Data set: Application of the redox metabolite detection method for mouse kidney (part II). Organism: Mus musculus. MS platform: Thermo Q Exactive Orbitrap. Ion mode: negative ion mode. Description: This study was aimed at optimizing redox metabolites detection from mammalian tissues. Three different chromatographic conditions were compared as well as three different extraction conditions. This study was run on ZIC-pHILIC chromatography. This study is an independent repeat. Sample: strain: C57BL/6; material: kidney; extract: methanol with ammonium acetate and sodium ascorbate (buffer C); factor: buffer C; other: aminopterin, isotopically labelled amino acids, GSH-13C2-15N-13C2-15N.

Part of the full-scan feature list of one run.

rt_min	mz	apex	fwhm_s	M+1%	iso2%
19.75	683.777	8.6e4	12	64	-
19.75	269.928	7.7e4	6	-	-
19.78	579.811	5.2e5	28	-	-
19.78	141.982	1.5e5	25	-	-
19.78	767.418	1.3e5	7	-	-
19.78	100.002	1.0e5	18	-	-
19.78	576.804	9.7e4	4	-	-
19.78	332.901	8.5e4	19	-	-
19.80	546.824	7.1e5	39	-	-
19.80	983.676	3.2e5	30	-	-
19.80	266.929	2.6e5	51	-	-
19.80	190.944	2.2e5	33	-	-
19.80	754.087	1.7e5	10	-	-
19.80	364.874	1.4e5	3	-	-
19.80	114.934	1.1e5	21	-	-
19.80	71.014	9.9e4	9	-	-
19.80	277.925	9.9e4	21	-	-
19.80	82.975	9.9e4	28	-	-
19.80	145.014	9.3e4	24	-	-
19.80	237.932	8.1e4	4	-	-
19.83	281.248	2.2e5	4	-	-
19.83	931.695	9.9e4	9	-	-
19.83	878.710	8.9e4	6	-	-
19.85	101.989	2.6e5	42	-	-
19.85	80.012	1.3e5	30	-	-
19.85	686.781	1.1e5	6	-	-
19.85	296.908	1.0e5	16	-	-
19.85	758.758	9.9e4	6	-	-
19.85	228.944	8.6e4	2	-	-
19.88	417.856	8.0e4	4	-	-
19.90	799.730	1.8e5	9	-	-
19.90	746.748	1.7e5	10	-	-
19.90	587.798	1.7e5	7	28	-
19.90	779.734	1.6e5	10	-	-
19.90	122.963	1.1e5	9	-	-
19.90	580.313	1.0e5	4	-	-
19.93	693.765	2.4e5	7	27	-
19.93	726.751	2.0e5	10	-	-
19.93	852.713	1.2e5	10	-	-
19.93	461.837	9.2e4	5	-	-
19.93	556.806	7.9e4	6	-	-
19.95	640.782	1.6e5	9	29	-
19.95	408.855	5.1e5	9	-	-
19.95	840.705	4.0e5	9	-	-
19.95	673.769	2.3e5	9	32	-
19.95	620.786	2.1e5	8	-	-
19.95	946.669	1.8e5	9	-	-
19.95	567.802	1.8e5	7	-	-
19.95	595.785	1.6e5	4	-	-
19.95	905.694	1.3e5	9	-	-
19.95	98.025	8.8e4	31	-	-
19.97	628.772	3.6e5	9	-	-
19.98	456.835	5.3e5	9	-	-
19.98	375.869	3.6e5	9	-	-
19.98	522.806	3.6e5	9	-	-
19.98	562.800	2.6e5	9	-	-
19.98	734.738	2.6e5	7	-	-
19.98	701.752	1.7e5	6	-	-
19.98	648.769	1.5e5	6	15	-
19.98	681.757	1.1e5	8	35	-
19.98	962.643	9.4e4	9	-	-
19.98	754.736	9.3e4	6	-	-
19.98	742.724	8.0e4	6	-	-
20.00	355.873	4.6e5	10	-	-
20.00	363.860	2.2e5	9	17	-
20.00	750.714	1.6e5	7	-	-
20.00	575.789	1.2e5	6	-	-
20.00	636.760	1.1e5	6	54	-
20.00	603.772	1.1e5	6	32	-
20.03	644.747	2.7e5	6	21	11
20.03	578.774	1.6e5	9	18	-
20.03	872.652	1.5e5	6	-	-
20.03	978.615	1.1e5	6	-	-
20.03	591.763	8.9e4	3	-	-
20.03	697.731	8.8e4	5	28	-
20.03	409.855	8.1e4	7	-	-
20.05	383.856	1.3e5	9	-	-
20.05	432.816	6.9e5	7	11	11
20.05	424.829	3.3e5	6	13	-
20.05	538.780	2.9e5	6	-	-
20.05	472.809	2.8e5	9	-	-
20.05	222.924	2.1e5	15	-	-
20.05	660.721	1.8e5	6	15	19
20.05	371.847	1.6e5	5	21	-
20.05	246.904	1.5e5	7	-	-
20.05	328.850	1.1e5	9	-	-
20.05	766.688	1.0e5	7	-	-
20.05	178.934	9.6e4	15	-	-
20.05	611.761	9.4e4	6	56	-
20.05	619.748	8.8e4	3	51	-
20.05	652.734	8.3e4	5	31	-
20.07	366.845	5.4e5	9	5	-
20.07	554.755	2.1e5	7	-	-
20.08	115.076	5.1e5	123	7	-
20.08	440.803	1.4e5	7	-	-
20.08	594.748	1.2e5	6	-	-
20.10	488.782	1.7e5	9	3	43
20.10	676.696	1.2e5	6	20	-
20.10	118.958	6.5e5	7	-	-
20.10	200.942	6.0e5	24	-	-
20.10	448.790	4.8e5	8	15	21
20.10	798.634	1.1e5	6	-	-
20.10	216.931	1.1e5	18	-	-
20.10	304.870	9.2e4	12	-	-
20.10	282.903	8.5e4	10	-	-
20.12	326.852	7.4e5	9	-	-
20.12	692.670	1.2e5	6	23	20
20.13	382.818	4.9e5	9	6	19
20.13	140.940	2.8e5	25	-	-
20.13	570.729	2.3e5	6	-	-
20.13	504.756	1.9e5	7	-	-
20.13	610.723	9.9e4	7	-	-
20.13	708.644	9.4e4	7	-	-
20.13	158.950	9.0e4	15	-	-
20.13	548.746	7.8e4	7	-	-
20.15	342.826	7.3e5	12	-	-
20.15	464.764	3.9e5	8	10	33
20.15	586.703	1.7e5	8	12	33
20.15	344.824	1.7e5	9	-	-
20.15	520.730	1.5e5	10	-	-
20.15	626.697	1.0e5	6	-	-
20.15	564.722	9.3e4	9	-	-
20.18	400.790	1.5e5	9	-	-
20.18	133.087	8.6e4	46	-	-
20.18	145.051	7.8e4	40	-	-
20.20	398.792	3.4e5	13	-	-
20.20	129.019	2.1e5	31	-	-
20.20	602.677	1.7e5	9	-	-
20.20	482.736	1.2e5	14	-	-
20.20	580.696	1.2e5	10	-	-
20.20	740.591	8.8e4	7	-	-
20.20	322.842	7.8e4	24	-	-
20.23	480.738	3.7e5	10	-	-
20.23	116.929	3.7e5	9	-	-
20.23	116.955	1.6e5	9	-	-
20.23	618.652	1.4e5	14	21	54
20.23	536.703	1.3e5	16	-	-
20.23	163.062	9.0e4	31	-	-
20.23	184.930	8.9e4	16	-	-
20.23	878.504	8.0e4	9	-	-
20.25	143.108	7.3e5	96	-	-
20.25	320.844	3.1e5	26	-	-
20.28	116.964	1.4e5	10	-	-
20.28	756.567	1.3e5	9	-	-
20.30	598.667	9.8e4	15	-	-
20.30	74.968	4.4e5	13	-	-
20.30	458.756	1.3e5	21	-	-
20.33	596.669	2.1e5	21	-	-
20.33	498.710	1.6e5	49	-	-
20.34	244.906	1.0e5	3	-	-
20.35	736.582	1.1e5	9	-	-
20.35	138.020	1.0e5	10	-	-
20.35	98.025	9.1e4	15	-	-
20.35	872.497	8.5e4	7	-	-
20.37	118.964	2.4e5	16	-	-
20.37	734.582	1.2e5	16	-	-
20.40	634.626	1.7e5	43	22	-
20.40	162.953	1.5e5	39	-	-
20.40	772.540	9.9e4	15	-	-
20.40	131.035	8.7e4	6	-	-
20.40	171.066	8.0e4	28	-	-
20.42	552.677	1.4e5	14	-	-
20.45	636.624	9.9e4	43	-	-
20.45	155.919	9.9e4	25	-	-
20.45	134.047	8.6e4	36	-	-
20.45	576.685	7.9e4	25	41	34
20.47	200.903	6.1e5	34	-	-
20.47	432.738	2.6e5	31	-	-
20.47	116.955	1.7e5	4	-	-
20.47	392.785	1.2e5	23	-	-
20.47	156.920	8.0e4	28	-	-
20.50	260.906	5.7e5	36	-	-
20.50	95.986	2.8e5	27	-	-
20.50	218.914	1.9e5	34	-	-
20.50	156.940	8.7e4	25	-	-
20.50	696.627	7.7e4	23	-	-
20.52	294.826	6.2e5	30	-	-
20.52	74.968	5.8e5	30	-	-
20.52	438.772	2.4e5	33	15	15
20.52	536.730	1.8e5	30	-	-
20.52	398.818	1.6e5	28	-	-
20.52	238.865	1.3e5	28	-	-
20.52	774.539	7.8e4	33	-	-
20.55	514.684	3.2e5	28	-	-
20.55	237.865	2.5e5	28	-	-
20.55	614.642	2.4e5	27	14	30
20.55	650.600	2.2e5	28	25	-
20.55	712.601	1.3e5	28	-	-
20.55	752.557	1.1e5	28	-	-
20.55	516.681	8.7e4	15	-	-
20.55	874.496	8.2e4	7	-	-
20.57	298.862	4.1e5	32	1	27
20.57	254.872	3.0e5	31	-	-
20.57	118.964	2.8e5	15	-	-
20.57	240.857	1.6e5	27	-	-
20.57	232.905	1.5e5	39	-	-
20.57	750.559	1.3e5	22	-	-
20.57	570.651	9.8e4	22	-	-
20.57	150.960	9.1e4	40	-	-
20.60	172.926	7.8e5	37	-	-
20.60	436.774	7.1e5	31	-	-
20.60	512.685	6.2e5	30	-	-
20.60	338.816	5.4e5	29	-	-
20.60	474.730	3.9e5	30	7	45
20.60	161.953	2.4e5	42	-	-
20.60	116.964	2.0e5	13	-	-
20.60	174.924	1.3e5	36	-	-
20.60	568.653	1.2e5	30	-	-
20.60	674.646	1.1e5	10	-	-
20.60	378.770	8.7e4	15	-	-
20.60	872.497	8.7e4	25	-	-
20.60	310.838	7.8e4	9	-	-
20.62	430.740	6.2e5	34	5	-
20.62	652.598	1.7e5	21	-	-
20.62	134.970	1.6e5	43	-	-
20.62	116.956	1.3e5	6	-	-
20.62	574.687	1.2e5	19	-	-
20.62	194.949	1.2e5	46	-	-
20.62	714.599	1.1e5	16	-	-
20.62	890.470	1.0e5	25	-	-
20.62	788.514	9.5e4	22	-	-
20.62	161.009	8.2e4	45	-	-
20.62	163.062	8.1e4	21	-	-
20.62	926.426	7.7e4	19	-	-
20.65	376.772	4.8e5	30	-	-
20.65	116.955	1.8e5	6	-	-
20.65	888.471	1.0e5	24	-	-
20.65	538.728	1.0e5	24	-	-
20.65	850.515	8.4e4	7	-	-
20.67	139.976	2.4e5	28	-	-
20.67	790.512	9.2e4	19	-	-
20.67	262.904	9.0e4	34	-	-
20.67	239.863	7.9e4	6	-	-
20.70	612.644	3.4e5	30	-	-
20.75	116.964	1.5e5	10	-	-
20.82	94.993	8.1e5	6	-	-
20.82	116.929	3.3e5	7	-	-
20.85	116.964	1.1e5	7	-	-
20.92	116.929	5.1e5	6	-	-
